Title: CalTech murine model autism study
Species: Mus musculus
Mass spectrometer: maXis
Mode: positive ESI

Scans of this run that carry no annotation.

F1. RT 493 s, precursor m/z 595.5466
S 20-100%: 595.548
M 5-20%: 577.531
W 0-5%: 117.073	121.101	123.106	135.119	137.046	188.077	231.192	233.919	239.127	303.187	313.139	313.279	318.692	325.088	339.293	347.211	373.206	491.056	551.343	559.518	577.408	578.534	578.583	592.487	593.363	593.491

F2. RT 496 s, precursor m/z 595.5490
S 20-100%: 595.548
M 5-20%: 184.073	577.553
W 0-5%: 85.054	117.034	121.105	146.097	181.143	186.060	196.099	211.168	253.271	264.267	267.260	273.258	291.271	308.088	310.289	325.261	335.771	339.294	343.273	366.349	452.822	574.395	578.539	579.513	593.348

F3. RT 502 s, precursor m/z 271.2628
S 20-100%: 271.262
M 5-20%: 75.042	79.060	83.086	85.101	109.100	149.076	149.125	151.145	157.116	159.143	170.962	174.070	187.168	226.063	261.243

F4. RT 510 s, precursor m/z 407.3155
S 20-100%: 407.314
M 5-20%: 81.071	121.102	135.125	184.073	249.136	284.980	335.168	337.164	353.188	405.302
W 0-5%: 83.087	95.085	137.133	146.006	157.021	157.102	159.108	189.009	191.105	209.933	263.234	333.155	336.165	343.203	345.192	352.179	385.762

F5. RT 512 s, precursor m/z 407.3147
S 20-100%: 407.315
M 5-20%: 81.070	86.100	95.087	109.100	111.119	116.971	135.115	140.005	150.990	163.016	175.122	184.074	193.020	198.967	247.018	255.053	256.002	261.116	264.267	298.123	327.156	331.263	335.165	364.218	365.205	381.775	388.881

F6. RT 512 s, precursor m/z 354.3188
S 20-100%: 316.105	331.307	354.323
M 5-20%: 103.061	129.075	169.207	184.141	214.880	216.925	233.987	234.911	245.108	264.276	265.258	272.825	272.854	275.087	293.276	296.216	313.305	314.285	315.210	318.097	324.162	331.917	350.307	352.070	352.130

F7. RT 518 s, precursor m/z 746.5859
S 20-100%: 184.074	605.551
M 5-20%: 308.297	603.537	606.553	744.569

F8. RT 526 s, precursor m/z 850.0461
S 20-100%: 184.073	385.282	675.987	722.485	808.003	809.001	850.044
M 5-20%: 204.095	207.015	267.946	279.145	280.260	324.046	330.271	391.796	450.971	451.954	502.344	551.484	558.290	575.518	629.446	667.656	674.293	780.543	834.950	846.397	848.474

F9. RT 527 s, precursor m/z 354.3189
S 20-100%: 75.026	131.090	331.310	354.317
M 5-20%: 77.006	85.048	113.075	117.077	121.036	125.063	135.084	139.147	147.083	157.019	182.046	184.076	194.095	197.049	202.044	207.037	216.936	282.951	287.134	308.870	309.259	310.334	313.287	352.284

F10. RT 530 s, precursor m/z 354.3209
S 20-100%: 95.018	313.299	331.307	332.304	349.305	354.318
M 5-20%: 83.085	103.060	140.139	168.978	184.074	188.070	230.128	245.073	257.260	264.270	265.270	282.032	295.275	302.143	314.865	315.302	316.092	350.321

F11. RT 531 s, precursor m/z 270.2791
S 20-100%: 270.278
M 5-20%: 98.098	133.050	134.860	241.100	251.144	252.267
W 0-5%: 229.212

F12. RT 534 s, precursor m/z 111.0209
S 20-100%: 87.006	88.006	97.009	106.013
M 5-20%: 82.992	90.006	96.013	100.011	109.023

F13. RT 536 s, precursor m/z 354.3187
S 20-100%: 331.305	332.309	349.316
M 5-20%: 95.016	107.052	107.087	117.074	122.058	132.991	147.086	184.058	212.085	216.025	227.132	234.170	256.172	275.243	296.281	301.255	313.247	313.286	314.078	317.093	329.024	331.920	343.795

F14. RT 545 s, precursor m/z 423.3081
S 20-100%: 174.989	423.310
M 5-20%: 138.126	141.091	153.021	158.999	187.005	187.026	189.003	191.002	193.924	195.067	203.018	205.202	219.030	257.190	269.104	285.137	341.193	341.220	344.216	359.217	377.233	383.140	395.234	396.241	400.234	421.269

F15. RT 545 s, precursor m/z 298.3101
S 20-100%: 298.313
M 5-20%: 89.060	214.221	240.244	246.221	257.117	257.244	266.998	282.275

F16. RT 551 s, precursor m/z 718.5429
S 20-100%: 184.075	577.517	578.520	718.542
M 5-20%: 121.101	184.041	185.075	282.275	385.240	558.512	579.521	716.532
W 0-5%: 140.120	297.145	308.293

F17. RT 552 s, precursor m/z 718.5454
S 20-100%: 184.072	577.519	578.522	718.542
M 5-20%: 125.000	185.076	239.233	313.279	451.295	558.506	579.526	675.252	716.545
W 0-5%: 83.085	135.118	207.213	308.297	540.505	578.342	608.370	633.398

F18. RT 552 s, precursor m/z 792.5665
S 20-100%: 184.074
M 5-20%: 146.979	185.077	603.539	651.535	652.539	653.540	788.613	789.553	789.617	790.562
W 0-5%: 124.997	604.542	790.624

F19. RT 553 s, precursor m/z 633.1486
S 20-100%: 633.152
M 5-20%: 167.061	225.046	299.062	300.056	300.091	356.058	372.103	373.100	431.095	572.374
W 0-5%: 104.113	133.102	169.038	223.062	227.869	232.070	276.945	312.284	314.289	355.071	361.000	362.019	371.100	435.048	561.250	571.363	611.454

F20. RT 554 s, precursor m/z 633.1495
S 20-100%: 633.150
M 5-20%: 357.061	373.096
W 0-5%: 140.071	160.954	223.066	224.070	225.042	225.060	225.897	284.999	297.084	299.071	302.058	340.000	340.832	356.064	372.096	425.405	446.123	447.118	539.396	571.645	572.382	595.200	630.415	631.220	631.444

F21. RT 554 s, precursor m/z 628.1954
S 20-100%: 223.059	224.065	225.044	226.038	281.053	285.007	297.085	299.062	300.066	355.068	356.068	371.099	372.100	445.121	446.122
M 5-20%: 149.051	171.013	227.042	268.977	286.012	303.060	357.065	359.033	373.094	402.336	429.082	447.123	626.359

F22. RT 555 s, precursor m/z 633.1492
S 20-100%: 633.148
M 5-20%: 223.071	225.059	356.066	357.068	371.104	373.101	375.098
W 0-5%: 83.087	167.051	184.073	208.025	224.062	226.043	284.028	287.019	299.074	300.059	303.058	359.030	372.089	373.054	375.057	447.118	449.124	473.190	516.368	572.370

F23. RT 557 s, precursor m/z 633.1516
S 20-100%: 373.101	633.153
M 5-20%: 189.001	223.070	225.061	228.045	299.059	355.075	356.077	372.114	482.357	630.423	631.433
W 0-5%: 157.993	162.112	179.047	223.037	226.952	241.226	283.046	300.065	330.242	340.294	357.064	419.777	506.174	524.116	544.684

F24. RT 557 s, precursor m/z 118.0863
S 20-100%: 118.086
M 5-20%: 92.949

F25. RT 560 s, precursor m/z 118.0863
S 20-100%: 118.086
M 5-20%: 116.973	117.096	117.957	118.059
W 0-5%: 118.130

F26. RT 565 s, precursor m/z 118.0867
S 20-100%: 118.086
M 5-20%: 114.022

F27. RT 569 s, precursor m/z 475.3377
S 20-100%: 475.337
M 5-20%: 167.079	171.121	258.191	280.148	281.104	337.141	397.225	413.246	425.278	472.339	473.318	473.368
W 0-5%: 133.976	172.101	180.984	202.923	207.082	239.058	239.144	259.988	267.047	375.192	416.973	433.308	460.263	463.139	473.273

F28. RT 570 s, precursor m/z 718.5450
S 20-100%: 184.073	577.517
M 5-20%: 578.514	716.559	718.540

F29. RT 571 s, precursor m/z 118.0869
S 20-100%: 118.086
M 5-20%: 103.017	104.034

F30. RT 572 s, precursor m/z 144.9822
S 20-100%: 121.965	144.983
M 5-20%: 131.962	137.975
W 0-5%: 119.976	123.967

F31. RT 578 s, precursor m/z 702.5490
S 20-100%: 184.073
M 5-20%: 337.276	339.289	559.509	561.523
W 0-5%: 124.999	700.515

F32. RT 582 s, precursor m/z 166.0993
S 20-100%: 124.085	166.096
M 5-20%: 84.082	84.961	85.041	112.095	125.086	148.045	148.083	151.014

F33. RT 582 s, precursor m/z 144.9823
S 20-100%: 117.961	121.967	144.981
M 5-20%: 131.961

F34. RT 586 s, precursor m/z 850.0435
S 20-100%: 184.075	807.999	808.998	850.047
M 5-20%: 125.860	146.980	220.199	233.964	311.320	332.094	348.088	385.275	386.295	413.278	563.969	572.516	666.620	675.983	684.646	685.679	693.988	707.608	709.604	722.480	782.577	846.592	846.726	848.523

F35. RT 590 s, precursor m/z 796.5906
S 20-100%: 184.074
M 5-20%: 125.001	185.077	651.534	652.544	653.547	654.562	655.570	656.563	792.555	793.558	794.577	796.596

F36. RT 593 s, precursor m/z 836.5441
S 20-100%: 184.073	651.536	652.537	836.539
M 5-20%: 131.084	185.078	341.310	575.505	649.517	653.546	832.580	833.578	834.591

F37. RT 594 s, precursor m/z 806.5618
S 20-100%: 184.073
M 5-20%: 146.982	747.497	802.481	806.569
W 0-5%: 124.998	185.075

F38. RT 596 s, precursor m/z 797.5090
S 20-100%: 184.073	653.551
M 5-20%: 181.122	199.136	200.136	654.552	779.496	780.498	780.563	794.575	794.622	795.571	797.508
W 0-5%: 603.349

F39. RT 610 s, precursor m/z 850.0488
S 20-100%: 184.074	684.646	780.544	808.000	809.003	848.518	850.042
M 5-20%: 137.103	153.997	209.023	226.958	256.978	264.267	284.925	285.129	305.984	344.046	503.327	575.509	588.498	602.527	628.540	666.642	675.978	705.582	779.591	789.943	807.924

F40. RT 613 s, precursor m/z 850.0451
S 20-100%: 184.075	808.003	850.044
M 5-20%: 124.997	138.055	223.142	229.988	264.273	282.279	283.998	299.887	310.312	349.335	357.184	359.951	360.954	366.373	675.977	684.639	685.658	691.969	721.476	780.557	781.565	808.993	847.606	847.678	848.527

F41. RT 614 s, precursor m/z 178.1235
S 20-100%: 178.126
M 5-20%: 101.001	101.097	109.075	119.051	121.064	135.090	144.974	159.975

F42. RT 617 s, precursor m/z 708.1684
S 20-100%: 184.072	708.168
M 5-20%: 287.008	340.289	565.558	704.562	705.565	706.559
W 0-5%: 117.084	125.002	176.137	182.117	223.071	225.044	268.000	318.097	341.301	359.030	362.024	371.146	373.106	387.258	550.577	563.542	564.547	565.504	566.547	571.463

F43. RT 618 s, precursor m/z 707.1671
S 20-100%: 184.074	707.169
M 5-20%: 225.050	299.057	339.286	340.295	355.073	356.073	371.098	373.099	563.545	703.560	703.580	704.556
W 0-5%: 185.077	223.064	282.053	285.016	297.077	301.049	341.296	358.071	374.130	446.109	562.531	696.192	704.466	705.570

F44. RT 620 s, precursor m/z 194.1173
S 20-100%: 194.115
M 5-20%: 97.065	107.044	108.081	119.050	135.039	148.076	154.099

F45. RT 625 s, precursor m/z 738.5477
S 20-100%: 184.073	738.550
M 5-20%: 597.487	735.573
W 0-5%: 125.000	185.076	484.327	598.493

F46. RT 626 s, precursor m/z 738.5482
S 20-100%: 184.074	738.547
M 5-20%: 185.075	311.257	597.487	735.572
W 0-5%: 736.582

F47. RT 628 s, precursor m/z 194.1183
S 20-100%: 135.051	194.120
M 5-20%: 130.061	134.080	136.045	138.048	152.091	154.062

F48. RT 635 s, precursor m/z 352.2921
S 20-100%: 184.074	264.268	343.287
M 5-20%: 185.074	265.275	343.792
W 0-5%: 184.027	256.261

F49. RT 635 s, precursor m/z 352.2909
S 20-100%: 184.073	264.269
M 5-20%: 81.071	125.001	265.271	343.281	343.789
W 0-5%: 86.095	185.076	266.265

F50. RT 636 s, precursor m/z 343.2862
S 20-100%: 86.098	184.075	264.271
M 5-20%: 113.135	120.014	125.001	163.075	185.065	223.220	240.221	257.271	258.264	265.152	265.279	325.128	341.321
W 0-5%: 99.117	168.078	322.911	327.279

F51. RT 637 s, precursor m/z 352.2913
S 20-100%: 184.073	264.270
M 5-20%: 86.096	125.000	265.277	343.283	343.783
W 0-5%: 262.967
